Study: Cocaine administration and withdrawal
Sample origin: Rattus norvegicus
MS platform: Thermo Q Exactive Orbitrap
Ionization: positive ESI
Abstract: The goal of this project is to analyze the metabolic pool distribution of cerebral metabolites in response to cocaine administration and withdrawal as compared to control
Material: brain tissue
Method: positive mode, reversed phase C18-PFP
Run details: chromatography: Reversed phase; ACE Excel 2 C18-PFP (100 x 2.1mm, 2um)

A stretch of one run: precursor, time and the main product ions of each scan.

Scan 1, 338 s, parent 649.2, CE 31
321.2, int 46
327.1, int 25
335.1, int 22
336.5, int 24
367.3, int 30
373.4, int 36
393.5, int 51
394.3, int 25
395.4, int 68
438.7, int 25
501.4, int 35
505.6, int 22
547.7, int 29
589.7, int 25
599.4, int 34
602.5, int 25
603.6, int 50
606.5, int 24
612.9, int 24
615.5, int 67
616.5, int 59
617.5, int 47
629.5, int 53
630.6, int 100
631.4, int 72
632.8, int 30
647.1, int 46
649.6, int 39

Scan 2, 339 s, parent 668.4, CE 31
215.9, int 2
216.7, int 6
217.8, int 2
288.3, int 5
289.0, int 31
290.0, int 24
360.1, int 4
361.0, int 10
362.0, int 12
431.4, int 4
432.7, int 13
433.8, int 19
504.7, int 3
505.4, int 7
506.1, int 7
576.4, int 2
577.3, int 4
578.1, int 9
650.0, int 100

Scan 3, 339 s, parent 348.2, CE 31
149.1, int 7
161.1, int 6
189.1, int 8
201.3, int 6
202.5, int 18
223.0, int 10
241.1, int 7
251.1, int 9
261.3, int 6
263.2, int 10
265.1, int 9
271.2, int 8
273.1, int 8
277.2, int 23
279.1, int 10
289.2, int 6
291.3, int 13
297.3, int 14
299.5, int 6
305.3, int 14
315.2, int 19
317.3, int 22
319.3, int 15
321.4, int 9
329.2, int 25
330.5, int 37
331.2, int 100
343.1, int 16

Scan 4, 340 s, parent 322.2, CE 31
121.1, int 2
135.2, int 3
137.1, int 1
149.2, int 2
151.1, int 1
161.2, int 3
163.2, int 2
167.1, int 3
175.2, int 2
177.1, int 3
181.2, int 2
189.1, int 1
191.2, int 2
193.2, int 2
195.2, int 1
203.2, int 4
207.2, int 6
209.2, int 2
217.3, int 2
221.2, int 9
223.2, int 3
235.2, int 3
245.3, int 2
249.2, int 1
259.2, int 2
269.3, int 8
287.3, int 14
305.3, int 100

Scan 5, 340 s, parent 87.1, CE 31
55.1, int 100
57.2, int 9
69.1, int 71
87.2, int 2

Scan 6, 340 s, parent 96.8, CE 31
55.1, int 100
57.4, int 6
70.1, int 9
77.9, int 6
79.2, int 59

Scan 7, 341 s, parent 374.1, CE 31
339.3, int 28
357.1, int 100

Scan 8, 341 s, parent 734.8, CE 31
276.1, int 20
343.2, int 85
345.0, int 79
347.3, int 29
425.5, int 21
427.4, int 25
439.1, int 20
452.6, int 31
471.4, int 35
491.5, int 31
578.6, int 27
611.3, int 25
629.1, int 24
670.1, int 24
673.5, int 22
675.3, int 44
677.4, int 39
687.5, int 41
689.3, int 33
690.7, int 26
701.6, int 100
702.6, int 61
703.7, int 37
705.2, int 39
713.5, int 30
715.6, int 43
716.6, int 25
717.6, int 46

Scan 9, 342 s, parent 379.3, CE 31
144.1, int 15
222.2, int 9
255.3, int 10
267.6, int 13
289.4, int 41
290.5, int 7
346.2, int 59
347.3, int 29
348.5, int 10
357.1, int 18
361.1, int 100
361.9, int 16

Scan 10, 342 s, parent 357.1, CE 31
109.2, int 1
121.1, int 3
123.1, int 1
135.2, int 4
137.1, int 1
143.2, int 1
149.2, int 2
151.2, int 2
157.1, int 1
163.2, int 2
165.2, int 2
177.2, int 2
185.2, int 1
191.2, int 1
199.2, int 2
213.2, int 2
227.0, int 1
247.3, int 31
265.2, int 100
267.1, int 1
283.1, int 58
297.1, int 1
311.2, int 1
325.0, int 12
339.2, int 80
342.7, int 1

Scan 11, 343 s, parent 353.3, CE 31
172.2, int 19
177.1, int 19
178.2, int 17
195.0, int 16
196.6, int 17
208.1, int 16
209.0, int 22
217.2, int 34
219.3, int 22
241.2, int 18
245.4, int 16
246.2, int 16
252.2, int 26
261.3, int 23
283.1, int 19
284.3, int 25
286.3, int 21
297.2, int 28
301.0, int 19
303.3, int 27
311.3, int 92
312.3, int 19
320.1, int 25
321.1, int 62
325.3, int 17
335.2, int 100
336.4, int 27
338.2, int 61

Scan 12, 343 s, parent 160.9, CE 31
114.2, int 1
117.0, int 2
118.2, int 2
119.2, int 2
129.0, int 100
133.2, int 2
142.2, int 3
143.1, int 6
144.1, int 2

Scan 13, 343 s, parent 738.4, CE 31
216.4, int 3
217.1, int 2
287.3, int 1
288.4, int 20
289.1, int 100
358.6, int 2
359.8, int 5
360.9, int 48
431.2, int 5
432.1, int 6
432.9, int 50
502.7, int 2
504.0, int 10
505.0, int 43
575.3, int 1
575.9, int 4
576.9, int 29
647.3, int 1
648.2, int 5
649.1, int 17
695.3, int 2
704.6, int 1
706.7, int 1
719.0, int 1
720.3, int 10
721.1, int 98

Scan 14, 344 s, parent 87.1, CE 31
55.1, int 100
57.2, int 10
59.1, int 1
69.1, int 57
87.2, int 1

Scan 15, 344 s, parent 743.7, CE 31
283.6, int 8
289.0, int 14
290.0, int 10
291.1, int 14
292.4, int 18
361.4, int 8
433.6, int 14
434.5, int 19
435.4, int 8
503.1, int 7
506.9, int 8
508.2, int 12
509.4, int 10
615.7, int 7
641.6, int 11
643.6, int 7
652.1, int 7
654.9, int 7
671.7, int 10
672.4, int 9
683.0, int 8
691.8, int 9
709.5, int 10
710.6, int 23
711.3, int 23
725.0, int 100
725.9, int 15
726.9, int 9

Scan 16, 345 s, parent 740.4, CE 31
216.1, int 1
217.0, int 2
288.3, int 9
289.0, int 65
289.9, int 8
359.9, int 5
360.9, int 28
361.9, int 5
430.7, int 2
431.4, int 1
432.8, int 44
434.1, int 6
502.7, int 2
503.7, int 4
504.9, int 36
506.0, int 5
575.8, int 4
577.0, int 23
578.2, int 3
647.2, int 1
648.2, int 5
649.1, int 16
650.3, int 3
720.6, int 36
721.2, int 100
722.2, int 26

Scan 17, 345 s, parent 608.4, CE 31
231.0, int 2
308.4, int 1
339.1, int 2
364.1, int 1
463.5, int 1
506.8, int 2
511.5, int 2
519.3, int 1
541.5, int 2
546.8, int 3
547.5, int 6
551.3, int 3
557.8, int 2
558.5, int 2
559.6, int 12
561.2, int 4
562.4, int 2
563.3, int 2
572.5, int 3
575.3, int 9
576.4, int 3
577.3, int 3
579.7, int 2
580.6, int 2
589.3, int 9
590.5, int 53
591.3, int 100
598.2, int 2

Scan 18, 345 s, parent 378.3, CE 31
117.1, int 5
145.0, int 24
216.8, int 11
225.2, int 10
253.2, int 5
281.3, int 5
289.0, int 30
294.3, int 11
307.2, int 7
308.4, int 7
317.3, int 7
327.2, int 5
331.5, int 6
332.3, int 5
333.1, int 4
334.9, int 7
345.3, int 16
346.4, int 25
347.2, int 30
348.2, int 8
349.2, int 5
359.3, int 33
360.3, int 12
361.0, int 100
362.3, int 8
363.2, int 5
364.0, int 5
364.9, int 4

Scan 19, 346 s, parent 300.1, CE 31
265.2, int 1
267.1, int 3
271.1, int 1
281.1, int 1
283.1, int 100

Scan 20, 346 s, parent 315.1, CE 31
107.1, int 4
109.2, int 4
117.1, int 11
131.1, int 4
133.1, int 5
149.1, int 5
159.1, int 92
173.2, int 100
175.2, int 4
185.2, int 11
199.2, int 4
201.1, int 5
204.9, int 5
205.9, int 11
213.1, int 4
223.2, int 7
225.0, int 3
241.3, int 17
253.3, int 28
254.2, int 5
255.2, int 70
265.2, int 15
282.2, int 13
283.1, int 21
284.3, int 9
286.1, int 5
296.5, int 8
297.2, int 21

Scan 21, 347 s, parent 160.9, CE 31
101.2, int 1
114.2, int 2
115.0, int 1
117.1, int 2
118.2, int 3
119.2, int 1
128.3, int 9
129.0, int 100
132.2, int 2
133.1, int 2
142.1, int 3
143.1, int 7
144.2, int 1

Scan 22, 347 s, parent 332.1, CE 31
252.9, int 1
255.0, int 1
271.1, int 1
272.2, int 1
273.2, int 2
275.2, int 2
283.0, int 1
285.0, int 2
287.1, int 2
288.5, int 1
299.0, int 28
300.1, int 3
301.1, int 4
303.1, int 4
313.2, int 11
315.2, int 100
316.5, int 3
317.7, int 1

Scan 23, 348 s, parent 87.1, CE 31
55.1, int 100
57.1, int 7
69.2, int 60
87.2, int 3

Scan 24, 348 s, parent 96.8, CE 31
55.2, int 100
68.3, int 19
70.1, int 55
79.3, int 61
82.2, int 41

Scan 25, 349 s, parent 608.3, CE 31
265.5, int 2
295.3, int 2
308.4, int 2
339.3, int 2
340.4, int 2
351.3, int 2
547.4, int 1
548.2, int 1
549.3, int 1
557.3, int 2
558.5, int 3
559.4, int 14
574.7, int 3
575.5, int 6
576.4, int 2
577.4, int 2
580.8, int 2
588.6, int 4
589.3, int 7
590.2, int 33
591.2, int 100
592.5, int 1

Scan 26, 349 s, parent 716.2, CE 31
357.2, int 2
395.0, int 2
458.4, int 2
459.4, int 2
477.0, int 3
563.0, int 2
574.9, int 9
575.6, int 100
602.8, int 2
642.7, int 6
643.8, int 2
651.3, int 4
652.3, int 3
653.4, int 2
654.8, int 2
655.5, int 2
669.1, int 3
670.6, int 2
671.7, int 2
683.1, int 20
684.3, int 6
685.5, int 3
696.9, int 7
697.5, int 8
698.5, int 3
699.4, int 4
700.3, int 2
714.5, int 4

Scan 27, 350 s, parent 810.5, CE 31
289.0, int 100
296.4, int 3
360.4, int 12
361.0, int 32
431.6, int 8
432.3, int 11
433.0, int 37
503.1, int 5
504.2, int 11
505.0, int 35
551.3, int 6
552.3, int 20
553.2, int 4
575.5, int 4
576.8, int 32
647.8, int 2
648.9, int 22
719.6, int 4
720.8, int 7
721.5, int 5
749.0, int 2
749.6, int 6
750.4, int 2
751.5, int 7
773.4, int 2
791.6, int 4
792.4, int 8
793.1, int 72

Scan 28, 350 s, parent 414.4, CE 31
171.1, int 10
180.9, int 10
189.1, int 15
216.7, int 14
225.2, int 21
261.2, int 13
295.3, int 51
301.2, int 100
302.2, int 25
311.2, int 12
312.6, int 9
321.2, int 20
354.0, int 10
356.2, int 10
357.4, int 15
365.4, int 9
367.3, int 15
369.2, int 30
371.3, int 56
381.2, int 57
382.2, int 14
383.2, int 21
384.8, int 26
387.1, int 10
389.3, int 12
395.3, int 29
396.5, int 19
397.2, int 32

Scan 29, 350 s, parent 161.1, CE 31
117.0, int 1
118.1, int 2
129.0, int 100
142.1, int 1
143.1, int 3
144.0, int 1

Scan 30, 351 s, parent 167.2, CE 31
107.2, int 2
120.1, int 4
121.2, int 3
123.1, int 2
125.2, int 1
135.0, int 100
137.1, int 1
138.2, int 1
139.4, int 2
149.0, int 19
153.0, int 4
167.1, int 1
